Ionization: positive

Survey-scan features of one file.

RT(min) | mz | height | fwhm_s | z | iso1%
4.75 | 475.095 | 3.0e0 | 4 | - | -
4.75 | 504.165 | 2.0e0 | 4 | - | -
4.76 | 112.018 | 2.0e1 | 13 | - | -
4.76 | 114.972 | 1.2e1 | 8 | - | -
4.76 | 129.956 | 2.0e0 | 5 | - | -
4.77 | 787.208 | 7.1e0 | 3 | - | -
4.79 | 114.967 | 1.3e1 | 4 | - | -
4.79 | 285.173 | 7.1e0 | 2 | - | -
4.79 | 100.009 | 3.0e0 | 3 | - | -
4.82 | 111.980 | 1.8e1 | 4 | - | -
4.83 | 376.004 | 9.1e0 | 3 | - | -
4.84 | 165.059 | 1.5e1 | 4 | - | -
4.84 | 596.159 | 1.4e1 | 6 | - | -
4.84 | 139.992 | 7.1e0 | 4 | - | -
4.85 | 678.090 | 2.6e1 | 3 | - | -
4.85 | 833.207 | 1.4e1 | 3 | - | -
4.85 | 783.165 | 1.4e1 | 3 | - | -
4.85 | 142.963 | 5.1e0 | 5 | - | -
4.86 | 1596.303 | 1.3e1 | 4 | - | -
4.86 | 414.566 | 8.1e0 | 4 | - | -
4.87 | 793.205 | 3.5e1 | 6 | - | -
4.87 | 770.198 | 2.0e1 | 4 | - | -
4.87 | 785.200 | 1.5e1 | 5 | - | -
4.87 | 114.971 | 9.5e0 | 5 | - | -
4.88 | 141.959 | 3.5e1 | 19 | - | -
4.89 | 649.084 | 1.7e1 | 4 | - | -
4.89 | 139.999 | 4.1e0 | 4 | - | -
4.90 | 577.151 | 3.5e1 | 3 | - | -
4.91 | 100.514 | 7.1e0 | 3 | - | -
4.93 | 199.992 | 7.1e0 | 3 | - | -
4.94 | 141.963 | 2.9e1 | 5 | - | -
4.94 | 225.072 | 8.6e0 | 4 | - | -
4.94 | 139.990 | 8.1e0 | 3 | - | -
4.94 | 102.012 | 6.1e0 | 7 | - | -
4.96 | 495.133 | 1.9e1 | 3 | - | -
4.97 | 273.176 | 1.1e1 | 2 | - | -
4.97 | 177.055 | 7.1e0 | 5 | - | -
4.97 | 788.244 | 3.0e0 | 4 | - | -
4.98 | 595.177 | 3.2e1 | 5 | - | -
4.98 | 116.976 | 4.1e0 | 3 | - | -
